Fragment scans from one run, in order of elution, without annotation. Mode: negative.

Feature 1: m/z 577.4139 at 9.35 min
vs > 60 % at m/z 243.1969.
s 25–60 % at m/z 126.9056.
m 5–25 % at m/z 577.4131	257.2101	258.2178	334.2033	333.2089	533.3579	100.8919	307.2621.

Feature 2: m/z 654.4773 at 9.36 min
vs > 60 % at m/z 654.4749.
s 25–60 % at m/z 126.9051.
m 5–25 % at m/z 284.2618	449.2753.

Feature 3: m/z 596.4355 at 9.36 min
vs > 60 % at m/z 596.4361.
s 25–60 % at m/z 126.9043	533.3495.
m 5–25 % at m/z 269.2467	534.3547	531.3730	161.1047.

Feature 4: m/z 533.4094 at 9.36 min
vs > 60 % at m/z 473.3848.
s 25–60 % at m/z 126.9057	474.3874.
m 5–25 % at m/z 475.3800.

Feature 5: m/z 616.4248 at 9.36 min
vs > 60 % at m/z 616.4250	126.9046	363.1851.
s 25–60 % at m/z 531.3723	601.4528	602.4455.
m 5–25 % at m/z 532.3760	284.2658	537.3524.

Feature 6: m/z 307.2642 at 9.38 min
vs > 60 % at m/z 307.2639.
m 5–25 % at m/z 221.0844.

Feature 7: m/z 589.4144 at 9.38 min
vs > 60 % at m/z 589.4123.
s 25–60 % at m/z 349.2046	239.2020	126.9051.
m 5–25 % at m/z 255.1955	255.2329	257.2408	281.2471	350.2062	533.3370	535.3474	534.3361	112.9848	534.3544	333.2126.

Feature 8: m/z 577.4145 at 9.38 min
vs > 60 % at m/z 243.1969.
s 25–60 % at m/z 577.4160	333.2107	126.9045.
m 5–25 % at m/z 244.2010	229.1800	257.2087	257.2159	269.2526	349.2013	533.3601	319.1937.

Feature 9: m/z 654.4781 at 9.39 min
vs > 60 % at m/z 126.9054.
s 25–60 % at m/z 654.4781.
m 5–25 % at m/z 282.2820	410.2365.

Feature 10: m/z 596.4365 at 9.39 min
vs > 60 % at m/z 596.4373.
s 25–60 % at m/z 269.2505	533.3505	531.3738.
m 5–25 % at m/z 534.3570	112.9845.

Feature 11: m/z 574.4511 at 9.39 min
vs > 60 % at m/z 574.4506.
s 25–60 % at m/z 269.2469	252.7535.
m 5–25 % at m/z 126.9042	465.7719.

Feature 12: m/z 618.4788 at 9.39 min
vs > 60 % at m/z 126.9050	618.4772.
s 25–60 % at m/z 363.1802	601.4476	531.3743.
m 5–25 % at m/z 532.3757	364.1808	602.4559.

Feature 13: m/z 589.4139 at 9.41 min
vs > 60 % at m/z 589.4136	126.9053.
s 25–60 % at m/z 239.2021	349.1999.
m 5–25 % at m/z 240.2051	256.2382	255.2317	255.1970	533.3501	112.9863.

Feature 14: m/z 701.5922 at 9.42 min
vs > 60 % at m/z 641.5731.
s 25–60 % at m/z 642.5738.
m 5–25 % at m/z 643.5793	126.9035	313.2885.

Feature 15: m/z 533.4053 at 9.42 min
vs > 60 % at m/z 473.3841.
s 25–60 % at m/z 126.9059	474.3861.
m 5–25 % at m/z 213.1884	475.3826.
w ≤ 5 % at m/z 474.3414	457.3509.

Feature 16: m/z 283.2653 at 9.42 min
vs > 60 % at m/z 283.2648.
s 25–60 % at m/z 282.2525.
m 5–25 % at m/z 283.2853.

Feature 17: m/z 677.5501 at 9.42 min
vs > 60 % at m/z 126.9051.

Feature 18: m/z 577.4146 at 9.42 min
vs > 60 % at m/z 577.4120	243.1942.
s 25–60 % at m/z 229.1831	227.2033	269.2462	349.1987.
m 5–25 % at m/z 126.9026	333.2119	244.1989	257.2126.

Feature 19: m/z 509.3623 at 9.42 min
vs > 60 % at m/z 126.9048	363.1779	221.1589.

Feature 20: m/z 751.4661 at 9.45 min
vs > 60 % at m/z 126.9051.
m 5–25 % at m/z 751.4650.

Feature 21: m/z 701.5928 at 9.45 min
vs > 60 % at m/z 641.5731.
s 25–60 % at m/z 642.5779.
m 5–25 % at m/z 643.5756	643.5509	126.9057.
w ≤ 5 % at m/z 641.5291.

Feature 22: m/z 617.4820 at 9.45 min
vs > 60 % at m/z 126.9046.
s 25–60 % at m/z 601.4510	363.1835	531.3713.
m 5–25 % at m/z 617.4764	602.4553	533.3685	364.1882	532.3737.

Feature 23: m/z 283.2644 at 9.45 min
vs > 60 % at m/z 283.2638.
s 25–60 % at m/z 282.2492.

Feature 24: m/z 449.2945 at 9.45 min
vs > 60 % at m/z 363.1837	433.2648.
s 25–60 % at m/z 434.2639	364.1907.
m 5–25 % at m/z 126.9061	405.2801.

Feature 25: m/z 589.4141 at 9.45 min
vs > 60 % at m/z 126.9050	589.4143.
s 25–60 % at m/z 349.2062.
m 5–25 % at m/z 112.9852	239.1984	281.2500	270.9554	255.2352.

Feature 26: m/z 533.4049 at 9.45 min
vs > 60 % at m/z 473.3850.
s 25–60 % at m/z 474.3863.
m 5–25 % at m/z 126.9041	475.3857.

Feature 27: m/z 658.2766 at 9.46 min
vs > 60 % at m/z 126.9048.

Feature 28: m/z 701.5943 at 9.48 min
vs > 60 % at m/z 641.5732	642.5773.
m 5–25 % at m/z 643.5804	312.2896.
w ≤ 5 % at m/z 643.5422	641.5190.

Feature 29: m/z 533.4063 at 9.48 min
vs > 60 % at m/z 473.3856.
s 25–60 % at m/z 474.3862.
m 5–25 % at m/z 126.9049	475.3878.
w ≤ 5 % at m/z 213.1863.

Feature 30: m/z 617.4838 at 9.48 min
vs > 60 % at m/z 126.9048.
m 5–25 % at m/z 531.3726	601.4462	363.1856	602.4577	532.3725.

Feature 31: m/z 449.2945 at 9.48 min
vs > 60 % at m/z 363.1831.
s 25–60 % at m/z 433.2617	364.1867	434.2628.
m 5–25 % at m/z 405.2846.

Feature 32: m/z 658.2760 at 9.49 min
vs > 60 % at m/z 126.9046.
m 5–25 % at m/z 264.9890.
w ≤ 5 % at m/z 112.9846	196.8433.

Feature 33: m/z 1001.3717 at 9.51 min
vs > 60 % at m/z 1001.3771	126.9048.
m 5–25 % at m/z 873.4578.

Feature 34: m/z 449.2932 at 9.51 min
vs > 60 % at m/z 363.1832	433.2622.
s 25–60 % at m/z 434.2634	364.1809	364.1853.
m 5–25 % at m/z 405.2794.

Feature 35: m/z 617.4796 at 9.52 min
vs > 60 % at m/z 126.9059.
s 25–60 % at m/z 531.3723	601.4505	363.1860.
m 5–25 % at m/z 532.3785	617.4856	602.4450	533.3727.

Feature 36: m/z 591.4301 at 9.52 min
vs > 60 % at m/z 257.2130	126.9046.
m 5–25 % at m/z 161.1006	591.4284	257.1988	243.1970	258.2112	333.2084	349.2075	589.4030	533.3629	213.1058.

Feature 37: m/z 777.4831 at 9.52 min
vs > 60 % at m/z 777.4825	126.9051.
s 25–60 % at m/z 699.5574.

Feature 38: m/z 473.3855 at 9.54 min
vs > 60 % at m/z 473.3875.
m 5–25 % at m/z 263.5313.

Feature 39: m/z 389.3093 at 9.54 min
vs > 60 % at m/z 329.2908.

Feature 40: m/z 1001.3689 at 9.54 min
vs > 60 % at m/z 1001.3675.
m 5–25 % at m/z 126.9053.

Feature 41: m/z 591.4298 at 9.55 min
vs > 60 % at m/z 591.4308.
s 25–60 % at m/z 257.2140	126.9054	349.2063	241.2176.
m 5–25 % at m/z 161.0999	533.3498	258.2170	333.2117	533.3777	350.2113	589.4152	259.2241.

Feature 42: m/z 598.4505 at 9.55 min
vs > 60 % at m/z 598.4487.
s 25–60 % at m/z 533.3491	269.2511	126.9052	534.3546.
m 5–25 % at m/z 596.4443	227.2024.

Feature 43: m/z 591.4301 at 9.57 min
vs > 60 % at m/z 591.4295.
s 25–60 % at m/z 126.9058	349.2059	257.2120.
m 5–25 % at m/z 241.2175	350.2091	333.2121	242.2197	331.1954	589.4108	239.2029	161.0995	533.3495	253.2264.

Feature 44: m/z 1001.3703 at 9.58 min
vs > 60 % at m/z 1001.3712.
m 5–25 % at m/z 126.9046	873.4700.

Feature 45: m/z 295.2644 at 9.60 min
vs > 60 % at m/z 295.2641.
w ≤ 5 % at m/z 222.1616.

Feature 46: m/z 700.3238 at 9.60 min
vs > 60 % at m/z 641.5728.
s 25–60 % at m/z 642.5762.
m 5–25 % at m/z 312.2905	313.2905	496.2834.
w ≤ 5 % at m/z 476.2672.

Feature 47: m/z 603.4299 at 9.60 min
vs > 60 % at m/z 126.9042.
s 25–60 % at m/z 603.4280.
m 5–25 % at m/z 253.2192	349.2087	253.2086	269.2480.

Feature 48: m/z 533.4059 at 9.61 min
vs > 60 % at m/z 473.3844.
s 25–60 % at m/z 474.3881.
m 5–25 % at m/z 475.3901	126.9054	473.3530.

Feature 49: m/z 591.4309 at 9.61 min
vs > 60 % at m/z 591.4317.
s 25–60 % at m/z 349.2099	241.2178	533.3509	126.9047.
m 5–25 % at m/z 257.2138	161.1011	116.9289	258.2193	589.4171.

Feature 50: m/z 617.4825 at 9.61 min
vs > 60 % at m/z 531.3721	601.4511	363.1823	602.4491.
s 25–60 % at m/z 532.3718	126.9050	364.1851	617.4847.
m 5–25 % at m/z 603.4557.

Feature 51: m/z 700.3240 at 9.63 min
vs > 60 % at m/z 641.5726.
s 25–60 % at m/z 312.2911	642.5779.
m 5–25 % at m/z 476.2743	496.2826.
w ≤ 5 % at m/z 313.2926	516.2893.

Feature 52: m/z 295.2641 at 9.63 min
vs > 60 % at m/z 295.2642.

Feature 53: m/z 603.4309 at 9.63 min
vs > 60 % at m/z 126.9051	603.4330.
m 5–25 % at m/z 253.2182	349.2057	295.2646.

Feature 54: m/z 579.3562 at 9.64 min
vs > 60 % at m/z 126.9038	533.3525.
s 25–60 % at m/z 550.3919	535.3523.

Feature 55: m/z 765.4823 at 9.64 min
vs > 60 % at m/z 765.4825.
w ≤ 5 % at m/z 529.2543.

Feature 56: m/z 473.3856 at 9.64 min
vs > 60 % at m/z 473.3860.

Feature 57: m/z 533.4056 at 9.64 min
vs > 60 % at m/z 473.3860.
s 25–60 % at m/z 474.3878.
m 5–25 % at m/z 475.3924	126.9053.

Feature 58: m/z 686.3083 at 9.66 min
vs > 60 % at m/z 641.5750.
s 25–60 % at m/z 642.5725	312.2914.
m 5–25 % at m/z 496.2792	126.9038	516.2875	476.2759	313.2970.

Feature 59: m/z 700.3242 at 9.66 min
vs > 60 % at m/z 641.5731.
s 25–60 % at m/z 312.2902	642.5747.
m 5–25 % at m/z 456.2713	496.2817	516.2866.
w ≤ 5 % at m/z 313.2948	517.2897	476.2740.

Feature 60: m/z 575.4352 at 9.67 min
vs > 60 % at m/z 575.4338.
s 25–60 % at m/z 227.2025	333.2117.
m 5–25 % at m/z 334.2114	239.1930	241.2166	242.2199	239.2041	126.9055	321.1720	573.4023.

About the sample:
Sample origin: Asparagopsis taxiformis
MS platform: Bruker timsTOF
Sampling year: 2021
Extract: crude extract
Time: Winter
Material: gametophyte thalli
Sample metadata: site: Shikmona
Study: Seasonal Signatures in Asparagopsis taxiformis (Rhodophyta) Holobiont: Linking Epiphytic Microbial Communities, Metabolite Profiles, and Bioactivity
